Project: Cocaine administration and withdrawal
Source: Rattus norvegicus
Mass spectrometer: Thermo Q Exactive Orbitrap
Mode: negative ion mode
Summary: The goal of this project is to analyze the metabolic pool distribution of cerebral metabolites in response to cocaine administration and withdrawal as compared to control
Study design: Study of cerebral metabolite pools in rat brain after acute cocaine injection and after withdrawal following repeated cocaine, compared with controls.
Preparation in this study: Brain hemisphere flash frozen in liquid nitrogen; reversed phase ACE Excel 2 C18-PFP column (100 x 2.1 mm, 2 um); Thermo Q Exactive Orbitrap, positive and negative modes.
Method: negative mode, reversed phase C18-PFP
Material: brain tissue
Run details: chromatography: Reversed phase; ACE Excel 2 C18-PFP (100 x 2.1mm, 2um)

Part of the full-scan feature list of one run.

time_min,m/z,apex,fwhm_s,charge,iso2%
5.38,348.8,1.1e5,2,1,-
5.38,521.3,5.4e4,2,-,-
5.38,386.8,4.9e4,2,-,-
5.38,279.3,3.5e7,2,1,2
5.38,303.3,2.5e7,2,1,3
5.38,582.7,1.2e6,1,-,-
5.38,481.4,9.8e5,2,1,5
5.38,559.2,8.8e5,2,1,6
5.38,606.8,8.5e5,2,1,12
5.38,558.4,5.9e5,3,-,-
5.38,559.8,4.6e5,3,1,-
5.38,339.3,3.8e5,2,1,5
5.38,606.1,2.1e5,2,-,-
5.38,585.0,1.3e5,2,-,-
5.38,784.6,1.2e5,1,-,-
5.38,560.8,1.0e5,2,-,-
5.38,634.9,8.0e4,2,-,-
5.38,950.2,7.9e4,1,1,-
5.38,662.7,6.1e4,3,1,-
5.39,324.9,3.3e5,2,-,-
5.39,593.2,5.7e4,2,1,-
5.39,387.2,4.5e4,3,-,-
5.39,297.4,4.4e4,2,-,-
5.39,638.4,4.3e4,2,-,-
5.40,291.3,1.0e5,2,1,-
5.40,547.8,4.5e4,2,1,-
5.40,848.6,4.3e4,3,-,-
5.40,632.9,4.0e4,3,-,-
5.40,267.3,3.8e6,2,1,2
5.40,661.9,5.5e4,1,-,-
5.40,571.5,4.0e4,3,-,-
5.41,329.3,1.0e7,1,1,-
5.41,658.9,1.9e5,3,1,-
5.41,221.2,7.9e4,2,1,-
5.41,375.0,5.6e4,2,-,-
5.41,857.5,5.0e4,1,-,-
5.41,381.2,4.2e4,4,-,-
5.42,351.3,2.0e5,3,-,-
5.42,835.3,6.5e4,3,-,-
5.42,483.4,4.9e4,1,1,21
5.42,522.3,5.8e5,2,1,6
5.42,286.4,1.5e5,1,-,-
5.42,902.3,7.8e4,3,-,-
5.43,305.3,1.0e7,2,1,3
5.43,610.8,1.1e5,2,-,-
5.43,903.3,1.1e5,2,-,-
5.43,353.1,7.9e4,5,-,-
5.43,760.7,6.2e4,2,1,20
5.43,544.4,5.0e4,2,-,-
5.43,634.6,4.4e4,3,-,-
5.43,317.3,4.4e4,2,-,-
5.43,288.1,4.1e4,2,-,-
5.44,255.2,6.6e7,2,1,2
5.44,510.9,7.1e6,1,1,-
5.44,301.0,8.0e5,2,1,-
5.44,560.9,7.5e5,2,1,-
5.44,597.3,2.5e5,2,-,-
5.44,598.4,1.6e5,2,-,-
5.44,367.3,9.4e4,3,-,-
5.44,534.8,4.7e4,3,-,-
5.44,533.4,4.5e4,2,-,-
5.44,514.1,4.2e4,3,-,-
5.44,509.4,2.7e5,2,-,-
5.44,859.3,7.9e4,7,-,-
5.44,889.2,6.2e4,3,-,-
5.44,717.7,5.4e4,4,-,-
5.44,849.3,4.5e4,5,1,-
5.45,293.3,1.8e5,2,1,-
5.45,537.9,7.3e4,3,-,-
5.45,473.4,1.9e6,2,1,5
5.46,561.5,2.7e5,2,-,-
5.46,498.4,1.6e5,2,1,-
5.46,860.2,1.6e5,4,-,-
5.46,267.3,1.2e5,2,-,-
5.46,586.8,1.1e5,2,1,-
5.46,808.6,9.8e4,3,-,-
5.46,325.1,6.6e4,4,-,-
5.46,574.7,5.9e4,2,-,-
5.46,835.0,5.1e4,2,-,-
5.46,688.7,4.3e4,2,-,-
5.47,281.3,9.3e7,2,1,2
5.47,562.1,2.2e6,2,-,-
5.47,326.9,1.1e6,2,-,-
5.47,929.7,1.3e5,3,-,-
5.47,585.5,1.2e5,2,-,-
5.47,727.3,9.2e4,2,-,-
5.47,481.5,6.7e4,2,-,-
5.47,864.2,6.2e4,3,-,-
5.47,313.3,6.0e4,3,-,-
5.47,759.4,5.6e4,3,-,-
5.47,314.1,5.5e4,2,-,-
5.47,863.4,5.2e4,2,-,-
5.47,991.3,4.9e4,3,-,-
5.47,392.4,4.8e4,2,-,-
5.47,455.2,4.0e4,2,-,-
5.47,355.5,3.9e4,3,-,-
5.47,562.9,7.2e6,2,1,-
5.47,640.4,1.6e5,2,1,8
5.47,613.2,1.4e5,3,-,-
5.47,832.6,1.1e5,2,-,-
5.47,928.4,9.9e4,3,1,29
5.47,394.1,6.2e4,2,1,-
5.47,685.3,5.2e4,2,1,-
5.47,635.5,4.4e4,2,-,-
5.47,615.2,4.3e4,2,-,-
5.48,535.6,7.6e4,1,-,-
5.48,376.7,6.0e4,4,1,-
5.48,612.5,5.9e4,2,-,-
5.48,667.2,5.2e4,3,-,-
5.49,331.3,2.7e6,2,1,-
5.49,248.3,2.5e5,2,1,-
5.49,833.6,9.6e4,8,-,-
5.49,877.3,9.4e4,8,-,-
5.49,271.4,7.4e4,4,-,-
5.49,550.2,5.3e4,3,-,-
5.49,552.0,4.9e4,2,-,-
5.49,862.3,6.2e4,14,-,-
5.50,302.5,6.3e4,2,1,-
5.50,726.7,4.9e4,5,-,-
5.51,205.2,9.2e5,2,1,2
5.51,450.3,1.6e5,2,1,-
5.51,319.4,6.2e4,2,1,-
5.52,269.3,2.8e6,4,1,-
5.52,307.3,6.7e5,2,1,5
5.52,315.0,4.0e4,2,-,-
5.53,849.4,5.6e4,16,-,-
5.54,357.4,5.5e4,2,-,-
5.54,956.9,3.9e4,2,1,-
5.55,645.8,9.0e4,7,-,-
5.55,346.4,6.4e4,46,-,-
5.55,295.3,5.7e5,3,1,-
5.55,888.2,1.6e5,8,-,-
5.55,500.3,1.3e5,2,1,9
5.55,848.3,7.5e4,6,-,-
5.57,873.3,4.5e5,52,-,-
5.57,476.3,2.3e5,2,1,-
5.57,834.4,1.1e5,15,1,-
5.57,831.7,5.2e4,8,-,-
5.58,318.6,2.5e7,2,1,3
5.58,317.7,8.4e6,2,-,-
5.58,637.4,8.7e5,2,1,5
5.58,316.7,6.6e5,2,-,-
5.58,636.4,5.1e5,1,-,-
5.58,364.3,3.1e5,2,1,-
5.58,345.3,2.2e5,51,-,-
5.58,363.3,9.8e4,2,-,-
5.58,878.3,4.3e4,7,-,-
5.58,633.8,3.9e4,3,1,-
5.59,315.6,7.6e4,3,-,-
5.59,615.9,6.8e4,2,1,23
5.59,901.6,5.6e4,8,-,-
5.59,858.6,5.0e4,10,-,-
5.59,416.3,4.5e4,3,-,-
5.59,602.1,2.3e5,2,1,12
5.59,601.2,8.3e4,2,-,-
5.60,635.6,1.1e5,3,-,-
5.60,727.7,4.2e4,2,1,-
5.60,630.6,4.2e4,8,-,-
5.61,283.3,2.7e7,2,1,2
5.61,567.0,1.1e6,2,1,-
5.61,329.0,3.3e5,2,1,-
5.61,328.3,5.3e4,3,-,-
5.61,689.2,4.7e4,4,-,-
5.61,381.1,4.2e4,2,-,-
5.61,930.4,8.4e4,2,1,21
5.61,615.2,6.1e4,2,-,-
5.61,517.5,4.3e4,8,-,-
5.62,648.7,1.1e5,43,-,-
5.62,578.1,4.1e4,2,-,-
5.63,860.3,8.1e4,39,-,-
5.65,309.3,3.6e5,2,1,7
5.65,363.2,6.3e4,2,1,-
5.66,478.3,1.3e5,2,1,-
5.66,554.1,5.9e4,2,1,-
5.66,890.2,4.8e4,38,-,-
5.67,874.3,2.8e5,49,-,-
5.67,887.2,2.3e5,29,-,-
5.67,333.4,1.1e5,20,1,-
5.67,568.0,6.5e4,2,1,-
5.68,297.4,1.2e5,2,-,-
5.68,452.4,6.0e4,2,1,-
5.68,857.5,4.8e4,12,-,-
5.72,956.9,5.1e4,2,-,-
5.73,478.4,7.9e5,2,1,5
5.73,561.8,5.7e4,2,1,-
5.73,297.4,1.8e5,2,1,24
5.73,604.1,5.1e4,2,1,20
5.74,886.4,6.4e4,5,-,-
5.76,580.1,4.2e4,2,1,-
5.77,389.2,2.8e5,2,1,6
5.77,301.3,7.6e4,2,1,-
5.77,692.4,4.6e4,17,1,-
5.77,418.7,4.6e4,2,1,-
5.77,594.0,4.6e4,3,1,-
5.78,647.7,3.5e5,44,-,-
5.78,859.5,6.8e4,9,-,-
5.78,895.0,8.6e4,9,-,-
5.80,889.2,7.2e4,40,-,-
5.80,833.8,5.0e4,6,-,-
5.81,646.6,8.2e5,45,-,-
5.81,277.3,2.8e5,2,1,5
5.81,394.9,7.5e4,3,1,15
5.81,831.6,4.7e4,16,-,-
5.82,365.2,1.0e5,2,1,-
5.82,834.4,7.9e4,4,-,-
5.82,350.8,7.6e4,3,1,-
5.82,259.3,6.2e4,2,1,-
5.82,394.2,4.9e4,3,-,-
5.84,896.1,5.0e4,8,-,-
5.84,956.5,4.4e4,2,-,-
5.84,726.7,4.0e4,40,-,-
5.85,400.8,5.1e4,4,1,-
5.87,894.6,5.8e4,3,1,-
5.87,311.4,6.2e5,2,1,4
5.88,370.7,4.7e4,3,-,-
5.88,326.9,4.5e4,2,-,-
5.89,253.2,1.3e5,3,1,-
5.89,371.0,5.9e4,3,1,-
5.91,957.0,4.1e4,4,-,-
5.92,556.1,4.3e4,2,-,-
5.92,570.0,4.0e4,2,1,-
5.93,445.4,1.1e5,43,-,-
5.93,848.3,6.8e4,31,-,-
5.93,415.2,4.2e4,3,1,-
5.93,480.4,3.5e5,2,1,8
5.93,895.0,6.5e4,7,-,-
5.93,658.7,4.4e4,23,-,-
5.94,659.6,6.2e4,12,-,-
5.94,896.5,4.5e4,3,1,-
5.95,367.5,5.4e4,4,-,-
5.96,391.2,2.8e5,2,1,-
5.96,285.3,2.3e5,2,1,-
5.96,420.7,8.9e4,3,1,-
5.96,409.2,5.7e4,3,1,-
5.96,660.7,5.2e4,12,-,-
5.96,420.0,4.1e4,2,-,-
5.97,303.3,2.6e5,2,1,-
5.97,377.1,7.7e4,3,1,5
5.97,759.6,5.0e4,30,-,-
5.97,317.2,4.4e4,2,1,10
5.98,876.3,1.2e5,49,-,-
5.99,834.5,5.8e4,4,-,-
6.00,582.2,1.1e5,2,1,6
6.00,596.1,1.1e5,2,1,-
6.00,965.2,7.4e4,5,1,-
6.00,279.3,2.7e5,2,1,-
6.00,396.8,1.1e5,3,1,-
6.00,352.9,9.9e4,3,1,-
6.00,980.1,4.2e4,7,-,-
6.00,928.2,4.2e4,3,-,-
6.04,646.0,1.0e5,3,-,-
6.05,847.4,7.5e4,40,-,-
6.05,979.2,5.5e4,13,-,-
6.05,896.1,4.6e4,16,-,-
6.06,446.5,6.1e4,13,1,-
6.06,417.3,5.6e4,3,1,-
6.06,403.4,4.0e4,5,-,-
6.09,877.3,5.6e4,39,-,-
6.09,632.7,5.5e4,28,-,-
6.10,895.0,7.4e4,5,-,-
6.10,859.7,4.8e4,2,-,-
6.11,872.7,1.2e5,9,-,-
6.11,672.7,4.6e4,16,-,-
6.12,895.4,5.5e4,3,-,-
6.13,409.4,1.6e5,4,1,6
6.14,887.2,1.9e5,14,-,-
6.14,926.1,4.0e4,7,-,-
6.15,810.7,4.2e4,19,-,-
6.16,894.5,4.6e4,4,-,-
6.16,832.6,4.1e4,15,-,-
6.16,861.3,8.2e4,31,-,-
6.16,925.2,7.6e4,5,-,-
6.20,886.5,8.8e4,8,-,-
6.20,863.7,5.0e4,4,-,-
6.20,956.5,4.4e4,9,-,-
6.21,875.3,1.6e5,49,-,-
6.21,902.3,6.5e4,40,-,-
6.23,646.0,7.4e4,4,-,-
6.23,957.0,4.2e4,13,1,-
6.27,400.9,5.5e4,4,1,-
